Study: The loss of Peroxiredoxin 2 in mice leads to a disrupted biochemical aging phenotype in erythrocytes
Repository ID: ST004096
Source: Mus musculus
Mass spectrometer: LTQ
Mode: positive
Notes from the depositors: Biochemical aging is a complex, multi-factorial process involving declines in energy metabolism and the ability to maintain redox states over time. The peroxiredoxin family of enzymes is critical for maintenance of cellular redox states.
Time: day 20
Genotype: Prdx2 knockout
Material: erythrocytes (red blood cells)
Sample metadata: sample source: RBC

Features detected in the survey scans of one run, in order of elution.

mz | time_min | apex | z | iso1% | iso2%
365.5 | 5.56 | 3.1e4 | - | - | -
726.3 | 5.56 | 3.1e4 | 1 | 43 | -
699.2 | 5.56 | 3.1e4 | - | - | -
377.3 | 5.56 | 3.0e4 | - | - | -
644.4 | 5.56 | 2.6e4 | - | - | -
700.2 | 5.56 | 2.5e4 | - | - | -
511.4 | 5.56 | 1.7e4 | - | - | -
887.9 | 5.56 | 1.6e4 | - | - | -
247.1 | 5.56 | 9.9e3 | - | - | -
357.3 | 5.56 | 5.4e4 | - | - | -
341.2 | 5.56 | 5.3e4 | - | - | -
339.3 | 5.56 | 5.2e4 | - | - | -
578.3 | 5.56 | 4.6e4 | 1 | 26 | -
564.3 | 5.56 | 2.4e4 | - | - | -
702.3 | 5.56 | 1.9e4 | - | - | -
651.7 | 5.56 | 1.8e4 | - | - | -
718.3 | 5.56 | 1.7e4 | - | - | -
677.4 | 5.56 | 1.6e4 | - | - | -
188.1 | 5.56 | 1.6e4 | - | - | -
486.2 | 5.57 | 4.3e4 | - | - | -
577.5 | 5.57 | 3.2e4 | - | - | -
558.3 | 5.57 | 2.7e4 | - | - | -
160.3 | 5.57 | 2.4e4 | - | - | -
697.5 | 5.57 | 2.2e4 | - | - | -
220.0 | 5.57 | 1.1e4 | - | - | -
508.2 | 5.58 | 3.9e4 | - | - | -
864.5 | 5.58 | 3.0e4 | - | - | -
872.5 | 5.58 | 2.7e4 | - | - | -
685.9 | 5.58 | 1.8e4 | - | - | -
729.3 | 5.58 | 1.7e4 | - | - | -
636.4 | 5.58 | 5.0e4 | 1 | 60 | -
688.4 | 5.58 | 3.7e4 | 1 | 46 | -
345.4 | 5.58 | 3.1e4 | - | - | -
183.2 | 5.58 | 2.6e4 | - | - | -
690.4 | 5.58 | 2.1e4 | - | - | -
848.6 | 5.58 | 2.0e4 | - | - | -
254.2 | 5.58 | 2.0e4 | - | - | -
660.4 | 5.58 | 1.5e4 | 1 | 64 | -
594.2 | 5.58 | 1.5e4 | - | - | -
870.4 | 5.58 | 1.4e4 | - | - | -
620.2 | 5.58 | 1.4e4 | - | - | -
697.1 | 5.59 | 4.8e4 | - | - | -
668.4 | 5.59 | 2.7e4 | - | - | -
646.6 | 5.59 | 2.3e4 | - | - | -
663.5 | 5.59 | 2.1e4 | - | - | -
170.1 | 5.59 | 1.7e4 | - | - | -
432.4 | 5.59 | 1.3e4 | - | - | -
131.2 | 5.59 | 1.2e4 | - | - | -
716.6 | 5.59 | 1.2e4 | - | - | -
498.3 | 5.59 | 5.3e4 | - | - | -
606.3 | 5.59 | 2.1e4 | - | - | -
236.2 | 5.59 | 1.8e4 | - | - | -
352.3 | 5.59 | 1.6e4 | - | - | -
863.8 | 5.59 | 1.6e4 | - | - | -
192.2 | 5.59 | 1.3e4 | - | - | -
495.5 | 5.59 | 1.3e4 | - | - | -
176.2 | 5.59 | 1.3e4 | - | - | -
162.1 | 5.59 | 1.1e4 | - | - | -
704.4 | 5.60 | 4.7e4 | 1 | 44 | -
409.6 | 5.60 | 3.2e4 | - | - | -
406.5 | 5.60 | 3.0e4 | - | - | -
312.3 | 5.60 | 2.6e4 | - | - | -
804.5 | 5.60 | 2.2e4 | - | - | -
673.4 | 5.60 | 1.7e4 | - | - | -
604.3 | 5.60 | 8.7e3 | - | - | -
759.8 | 5.61 | 5.9e4 | - | - | -
478.0 | 5.61 | 5.0e4 | - | - | -
698.1 | 5.61 | 5.0e4 | - | - | -
703.6 | 5.61 | 2.2e4 | - | - | -
262.1 | 5.61 | 1.7e4 | - | - | -
252.2 | 5.61 | 1.3e4 | - | - | -
495.2 | 5.61 | 1.3e4 | - | - | -
230.2 | 5.61 | 1.2e4 | - | - | -
711.4 | 5.61 | 1.1e4 | - | - | -
754.6 | 5.61 | 6.2e4 | - | - | -
648.2 | 5.61 | 3.7e4 | - | - | -
808.0 | 5.61 | 3.5e4 | - | - | -
342.2 | 5.61 | 2.9e4 | - | - | -
409.1 | 5.61 | 2.7e4 | - | - | -
904.0 | 5.61 | 2.3e4 | - | - | -
494.3 | 5.61 | 2.0e4 | - | - | -
492.2 | 5.61 | 1.9e4 | - | - | -
436.8 | 5.61 | 1.7e4 | - | - | -
294.3 | 5.61 | 1.3e4 | - | - | -
548.5 | 5.61 | 1.3e4 | - | - | -
725.8 | 5.62 | 5.6e4 | - | - | -
808.5 | 5.62 | 5.5e4 | 1 | 80 | -
830.5 | 5.62 | 4.2e4 | 1 | 78 | -
887.3 | 5.62 | 2.2e4 | - | - | -
806.7 | 5.62 | 2.2e4 | - | - | -
815.5 | 5.62 | 2.0e4 | - | - | -
232.1 | 5.62 | 1.9e4 | - | - | -
341.5 | 5.62 | 1.7e4 | - | - | -
659.4 | 5.62 | 1.7e4 | - | - | -
877.5 | 5.62 | 1.6e4 | - | - | -
884.0 | 5.62 | 1.1e4 | - | - | -
134.1 | 5.62 | 8.3e3 | - | - | -
792.5 | 5.63 | 5.1e4 | 1 | 41 | -
343.3 | 5.63 | 3.3e4 | - | - | -
807.4 | 5.63 | 3.0e4 | - | - | -
714.6 | 5.63 | 2.9e4 | - | - | -
877.0 | 5.63 | 2.7e4 | - | - | -
386.4 | 5.63 | 2.4e4 | - | - | -
785.9 | 5.63 | 2.2e4 | - | - | -
848.1 | 5.63 | 1.8e4 | - | - | -
430.6 | 5.63 | 1.4e4 | - | - | -
189.2 | 5.63 | 1.4e4 | - | - | -
614.4 | 5.63 | 1.4e4 | - | - | -
226.2 | 5.63 | 1.3e4 | - | - | -
789.4 | 5.63 | 1.2e4 | - | - | -
477.4 | 5.63 | 5.3e4 | 1 | 50 | -
893.9 | 5.63 | 4.3e4 | - | - | -
755.5 | 5.63 | 3.7e4 | - | - | -
526.2 | 5.63 | 3.1e4 | - | - | -
851.5 | 5.63 | 2.7e4 | 1 | 72 | -
806.4 | 5.63 | 2.4e4 | - | - | -
854.5 | 5.63 | 2.2e4 | - | - | -
570.4 | 5.63 | 2.2e4 | - | - | -
263.3 | 5.63 | 1.8e4 | - | - | -
866.3 | 5.63 | 1.5e4 | - | - | -
843.5 | 5.63 | 1.5e4 | - | - | -
889.2 | 5.63 | 1.4e4 | - | - | -
706.0 | 5.63 | 1.1e4 | - | - | -
470.2 | 5.64 | 3.7e4 | - | - | -
804.2 | 5.64 | 2.6e4 | - | - | -
672.4 | 5.64 | 2.5e4 | - | - | -
540.3 | 5.64 | 2.1e4 | - | - | -
513.1 | 5.64 | 2.0e4 | - | - | -
487.6 | 5.64 | 2.0e4 | - | - | -
709.2 | 5.64 | 1.8e4 | - | - | -
870.0 | 5.64 | 1.8e4 | - | - | -
554.4 | 5.64 | 1.1e4 | - | - | -
591.2 | 5.64 | 1.0e4 | - | - | -
453.4 | 5.65 | 5.6e4 | - | - | -
743.9 | 5.65 | 2.4e4 | - | - | -
468.2 | 5.65 | 2.2e4 | - | - | -
908.6 | 5.65 | 2.2e4 | - | - | -
533.2 | 5.65 | 2.1e4 | - | - | -
557.9 | 5.65 | 2.0e4 | - | - | -
568.1 | 5.65 | 1.7e4 | - | - | -
828.2 | 5.65 | 1.7e4 | - | - | -
610.2 | 5.65 | 1.4e4 | - | - | -
905.3 | 5.65 | 8.9e3 | - | - | -
256.4 | 5.65 | 3.8e4 | - | - | -
693.4 | 5.65 | 2.5e4 | - | - | -
363.2 | 5.65 | 2.4e4 | - | - | -
715.6 | 5.65 | 1.3e4 | - | - | -
350.3 | 5.66 | 5.2e4 | - | - | -
750.4 | 5.66 | 2.2e4 | - | - | -
747.7 | 5.66 | 1.3e4 | - | - | -
543.4 | 5.66 | 1.0e4 | - | - | -
741.7 | 5.66 | 7.6e3 | - | - | -
601.5 | 5.66 | 7.1e3 | - | - | -
737.6 | 5.67 | 4.9e4 | 1 | 55 | -
768.5 | 5.67 | 4.5e4 | - | - | -
678.5 | 5.67 | 2.4e4 | - | - | -
850.3 | 5.67 | 2.2e4 | - | - | -
764.5 | 5.67 | 2.1e4 | - | - | -
686.2 | 5.67 | 1.6e4 | - | - | -
337.3 | 5.67 | 1.6e4 | - | - | -
287.3 | 5.67 | 1.5e4 | - | - | -
746.3 | 5.67 | 1.2e4 | - | - | -
160.4 | 5.67 | 1.2e4 | - | - | -
906.3 | 5.67 | 1.1e4 | - | - | -
859.4 | 5.67 | 1.0e4 | - | - | -
770.5 | 5.67 | 6.2e4 | - | - | -
817.8 | 5.67 | 5.0e4 | - | - | -
722.7 | 5.67 | 2.2e4 | - | - | -
312.4 | 5.67 | 2.1e4 | - | - | -
777.9 | 5.67 | 1.9e4 | - | - | -
674.5 | 5.67 | 1.8e4 | - | - | -
503.3 | 5.67 | 1.5e4 | - | - | -
903.6 | 5.67 | 1.4e4 | - | - | -
638.2 | 5.67 | 1.4e4 | - | - | -
592.3 | 5.67 | 1.3e4 | - | - | -
305.3 | 5.67 | 1.2e4 | - | - | -
930.6 | 5.67 | 1.2e4 | - | - | -
265.3 | 5.67 | 1.1e4 | - | - | -
600.4 | 5.67 | 1.0e4 | - | - | -
248.1 | 5.67 | 9.9e3 | - | - | -
741.0 | 5.67 | 8.6e3 | - | - | -
771.6 | 5.68 | 6.2e4 | 1 | 55 | -
820.5 | 5.68 | 3.5e4 | - | - | -
435.7 | 5.68 | 3.0e4 | - | - | -
721.7 | 5.68 | 1.7e4 | - | - | -
876.7 | 5.68 | 1.5e4 | - | - | -
218.1 | 5.68 | 1.3e4 | - | - | -
158.2 | 5.68 | 1.3e4 | - | - | -
743.4 | 5.68 | 1.1e4 | - | - | -
911.8 | 5.68 | 1.0e4 | - | - | -
616.3 | 5.68 | 8.6e3 | - | - | -
888.4 | 5.68 | 8.1e3 | - | - | -
282.4 | 5.69 | 3.6e4 | - | - | -
676.5 | 5.69 | 2.1e4 | - | - | -
823.8 | 5.69 | 2.0e4 | - | - | -
774.7 | 5.69 | 1.7e4 | - | - | -
341.3 | 5.69 | 1.5e4 | - | - | -
865.6 | 5.69 | 1.4e4 | - | - | -
437.2 | 5.69 | 1.4e4 | - | - | -
292.2 | 5.69 | 1.2e4 | - | - | -
